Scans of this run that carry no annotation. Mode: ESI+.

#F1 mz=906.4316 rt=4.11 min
strong (>30%): 889.3795
medium (5-30%): 885.3712 886.3694 887.3691 888.3754
weak (<5%): 769.2924 770.2974 771.3001 810.3297 811.3317

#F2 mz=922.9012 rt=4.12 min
strong (>30%): 885.3635
medium (5-30%): 767.2932 902.3951
weak (<5%): 807.3347 907.3235

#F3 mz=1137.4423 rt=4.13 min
strong (>30%): 943.4186
medium (5-30%): 195.0358 253.0891 1079.3947 1137.4493
weak (<5%): 59.0628

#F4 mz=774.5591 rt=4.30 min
strong (>30%): 756.5513 774.5572
medium (5-30%): 184.0732
weak (<5%): 580.4270 615.4933 633.4990 754.0950

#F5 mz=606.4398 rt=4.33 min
strong (>30%): 606.4461
medium (5-30%): 184.0733 217.0183 411.0426 412.0499 588.4377
weak (<5%): 104.1081 124.9998 195.0361 218.0207

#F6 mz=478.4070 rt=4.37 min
strong (>30%): 377.2700 395.2858 443.3141 478.4038
medium (5-30%): 145.0492 339.2927 371.1003 418.2643 437.3014 461.3596

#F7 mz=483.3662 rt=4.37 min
strong (>30%): 483.3641
medium (5-30%): 59.0637 177.1124 283.1732 284.1764 466.3892 466.4295
weak (<5%): 363.2932 423.3031 448.4174

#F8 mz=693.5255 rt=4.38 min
strong (>30%): 693.5210
medium (5-30%): 59.0633 195.0366 197.0773 217.0184 253.0912 573.2454 578.5313 635.1800 675.4457

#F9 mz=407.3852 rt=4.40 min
strong (>30%): 407.3843
medium (5-30%): 123.0843 123.1160 195.0402 224.0518 282.0468 331.3347 371.3524 389.3674
weak (<5%): 81.0676

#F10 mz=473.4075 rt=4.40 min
strong (>30%): 59.0630 195.0358 237.0873 473.4032
medium (5-30%): 116.9690 201.0434 279.0935 377.2693 413.0313
weak (<5%): 217.0231

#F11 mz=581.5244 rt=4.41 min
strong (>30%): 581.5242
medium (5-30%): 59.0635 195.0363 417.2646 459.2719 503.4413 521.2317 521.2680 537.3054 564.4892

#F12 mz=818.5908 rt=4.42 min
strong (>30%): 818.5849
medium (5-30%): 184.0730 800.5728
weak (<5%): 635.4572 659.5115 677.4841 678.4758 759.4490 759.4714 782.5514

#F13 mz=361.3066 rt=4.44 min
strong (>30%): 361.3033
medium (5-30%): 164.0754 240.9915 258.9955
weak (<5%): 129.0899 136.9337 163.0731 180.9754 195.0316 300.9940

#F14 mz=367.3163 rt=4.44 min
strong (>30%): 367.3194
medium (5-30%): 69.0723 173.0767 220.9687 349.3122
weak (<5%): 59.0635 83.0860 173.0842 199.1647 307.9818

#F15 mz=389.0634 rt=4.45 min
strong (>30%): 195.0357
medium (5-30%): 116.9678 371.0534 389.0644
weak (<5%): 134.9786 329.0041

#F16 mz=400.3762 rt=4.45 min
strong (>30%): 400.3707
medium (5-30%): 199.0765 300.1625 300.2891 305.3177 311.2885 365.3476 383.2747 383.3244 383.3686

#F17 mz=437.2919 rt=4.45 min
strong (>30%): 377.2721
medium (5-30%): 59.0636 256.9593 256.9688 268.8963 377.0201 395.2800
weak (<5%): 274.9729

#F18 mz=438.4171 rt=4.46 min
strong (>30%): 140.1071 239.1508 378.2755
medium (5-30%): 133.0876 396.2859 421.3510 421.3663 423.3824 423.3936 438.4170

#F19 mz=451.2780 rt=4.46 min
strong (>30%): 451.2847
medium (5-30%): 59.0676 195.0329 390.9734
weak (<5%): 139.0824

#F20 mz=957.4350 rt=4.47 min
strong (>30%): 957.4330
medium (5-30%): 895.2311
weak (<5%): 59.0654

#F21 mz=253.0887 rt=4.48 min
strong (>30%): 59.0633 116.9684 195.0356
medium (5-30%): 134.9792 253.0898
weak (<5%): 88.9373 152.9905

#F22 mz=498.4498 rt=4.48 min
strong (>30%): 378.2758 438.2892 498.4534
medium (5-30%): 316.9029 390.9798 396.2817 396.2959 463.4153 463.4427 481.4484

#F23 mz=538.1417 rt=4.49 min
strong (>30%): 223.0632 281.0491 299.0610 538.1396
medium (5-30%): 190.9993 207.0310 225.0392 503.0894 503.1100 521.1207

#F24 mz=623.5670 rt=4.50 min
strong (>30%): 59.0624 195.0374 371.0527 623.5654
medium (5-30%): 59.0748 329.0186 429.2433 477.3174

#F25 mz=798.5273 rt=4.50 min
strong (>30%): 780.5495
medium (5-30%): 184.0723 639.4925
weak (<5%): 623.4874 639.5097 795.9801

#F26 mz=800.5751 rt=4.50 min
strong (>30%): 782.5609 800.5699
medium (5-30%): 184.0737 615.4982 641.5112 659.4609
weak (<5%): 412.0362 597.4896 757.4292 781.5464

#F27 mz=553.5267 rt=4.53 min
strong (>30%): 536.4578
medium (5-30%): 59.0630 177.1161 475.2283
weak (<5%): 283.1670 490.4703 518.4390 518.4634 535.4460 551.7003

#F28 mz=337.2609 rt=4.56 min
strong (>30%): 201.0414 216.9486 279.0942
medium (5-30%): 59.0604 59.0713
weak (<5%): 98.9745 198.9625

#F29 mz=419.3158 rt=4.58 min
strong (>30%): 71.1022 149.0223 314.9872 360.3267 419.3199
medium (5-30%): 127.1507 315.0005 338.9700 356.9724 360.3146

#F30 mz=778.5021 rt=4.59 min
strong (>30%): 637.4849 680.5414 778.4986
medium (5-30%): 262.2510 500.4822 518.4955 536.5012 698.5627 760.4907
weak (<5%): 184.0741

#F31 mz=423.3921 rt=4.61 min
strong (>30%): 59.0637 405.2196
medium (5-30%): 71.0893 135.1149 137.1378 195.0326 196.0401 405.3768
weak (<5%): 111.1140

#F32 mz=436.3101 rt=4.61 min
strong (>30%): 376.2869 436.3085
medium (5-30%): 315.9772 374.2780 394.2993 419.3091
weak (<5%): 149.0229 275.1659 419.3669 419.3921

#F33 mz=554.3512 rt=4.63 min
strong (>30%): 217.0180
medium (5-30%): 360.3245 371.1023 554.3528
weak (<5%): 223.0631 253.1389 281.0497 355.0665 436.3125 519.1208

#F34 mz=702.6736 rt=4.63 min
strong (>30%): 338.3403
medium (5-30%): 165.1639 184.0749 281.0494 321.3199 355.0746 365.2640 365.2798 365.3354 371.1023

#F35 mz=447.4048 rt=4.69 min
strong (>30%): 195.0357 253.0896
medium (5-30%): 59.0631 116.9682 371.0574 389.0634
weak (<5%): 134.9795 429.3637

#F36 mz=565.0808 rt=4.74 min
strong (>30%): 371.0540
medium (5-30%): 195.0361 329.0083 565.0816
weak (<5%): 116.9688 268.9508 310.9944 353.0378

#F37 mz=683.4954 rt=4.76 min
strong (>30%): 683.5045
medium (5-30%): 59.0635 195.0342 237.0757 500.4447 621.4017 623.2648 624.4328 624.4498
weak (<5%): 291.2699

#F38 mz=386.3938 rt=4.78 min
strong (>30%): 368.3914 369.1227 386.3987
medium (5-30%): 60.0477 327.0838 338.3768 350.3776 351.3562 369.3313 369.3739

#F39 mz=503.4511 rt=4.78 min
strong (>30%): 503.4553
medium (5-30%): 195.0332 323.2264 364.3199 383.2408 430.3611
weak (<5%): 59.0640 123.1153 281.0494 485.4703

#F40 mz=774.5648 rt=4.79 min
strong (>30%): 774.5582
medium (5-30%): 184.0740 633.5090
weak (<5%): 293.2117 615.3793 633.5461 714.3647

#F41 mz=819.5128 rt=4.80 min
strong (>30%): 184.0711 337.2755 385.2735 759.4939
medium (5-30%): 195.0456 253.0903 575.4932 618.4732 636.4667 801.4903

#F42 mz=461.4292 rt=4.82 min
strong (>30%): 59.0629 461.4352

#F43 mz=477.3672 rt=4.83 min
strong (>30%): 59.0626 477.3674
medium (5-30%): 459.3384
weak (<5%): 195.0386

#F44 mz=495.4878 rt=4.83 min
strong (>30%): 59.0630 495.4903
medium (5-30%): 478.4268
weak (<5%): 301.1494 392.9541 437.4065

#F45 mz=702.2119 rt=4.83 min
strong (>30%): 341.0179 355.0700 371.1016 429.0879 445.1200 702.2129
medium (5-30%): 223.0643 281.0512 297.0830 667.1743

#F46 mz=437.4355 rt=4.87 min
strong (>30%): 420.3167
medium (5-30%): 59.0635 71.0881 138.1289 149.0240 150.0276 153.1379 256.9629 402.3810 420.3939

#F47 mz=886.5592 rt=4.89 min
strong (>30%): 385.2718 387.2871 869.5248 886.5503
medium (5-30%): 609.4733 697.5094 833.4960 851.4992 851.5276
weak (<5%): 697.5334

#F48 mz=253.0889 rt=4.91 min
strong (>30%): 59.0632 116.9681 195.0360
medium (5-30%): 253.0894
weak (<5%): 114.9528 134.9784 152.9876

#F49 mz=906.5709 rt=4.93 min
strong (>30%): 906.5660
medium (5-30%): 385.2762 518.4729 600.5041 695.4918 712.5068 846.4683
weak (<5%): 510.4930 517.4625 848.5744

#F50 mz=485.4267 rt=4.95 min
strong (>30%): 59.0618 338.9471 356.2081 412.2776 468.3917
medium (5-30%): 83.0836 195.0352 427.3582 468.4177 468.4604

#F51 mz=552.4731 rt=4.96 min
strong (>30%): 552.4697
medium (5-30%): 59.0639 444.4030 517.5238 535.4684

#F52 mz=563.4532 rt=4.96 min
strong (>30%): 195.0373 308.1951 546.4205
medium (5-30%): 157.1844 207.1185 369.0325 369.4183 462.3766 528.4241
weak (<5%): 59.0627

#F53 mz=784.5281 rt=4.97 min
strong (>30%): 784.5239
medium (5-30%): 184.0728 598.4957 599.4938 643.5256 766.5720
weak (<5%): 522.9823 597.4852 611.0447 766.5266

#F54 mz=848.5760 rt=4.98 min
strong (>30%): 848.5724
medium (5-30%): 184.0751 665.4500 789.4430 830.5659 831.5851 845.8864
weak (<5%): 146.9862 761.3755 790.5207

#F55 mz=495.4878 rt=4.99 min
strong (>30%): 59.0634 495.4850
medium (5-30%): 419.3636 477.4470 478.4266
weak (<5%): 169.0455 217.0180 413.2605 477.4639

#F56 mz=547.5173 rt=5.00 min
strong (>30%): 210.1863 547.5219
medium (5-30%): 59.0658 195.0348 227.2121 232.9903 487.0453 512.4009 545.7653
weak (<5%): 527.2781

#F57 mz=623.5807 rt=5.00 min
strong (>30%): 623.5809
medium (5-30%): 59.0631 195.0358 227.2165 286.2413 371.0559 429.1221 547.5322 563.2959 588.5576

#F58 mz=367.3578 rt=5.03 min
strong (>30%): 349.3520 367.3627
medium (5-30%): 59.0621 173.0811 177.1651 195.0377 199.1680 220.9671 255.2319 309.0517

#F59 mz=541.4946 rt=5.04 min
strong (>30%): 59.0622 347.2612 440.1517 459.4157 506.4084
medium (5-30%): 111.1150 505.4989 506.4735 506.5275 524.4589

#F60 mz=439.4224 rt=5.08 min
strong (>30%): 439.4229
medium (5-30%): 59.0620 59.0724 133.0840 214.9594 239.1434 274.9713 318.9503 422.3457 422.3704

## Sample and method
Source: Mus musculus
Genotype: db/db diabetic
Material: Kidney
Health: diabetic
Method: positive ion mode
Project: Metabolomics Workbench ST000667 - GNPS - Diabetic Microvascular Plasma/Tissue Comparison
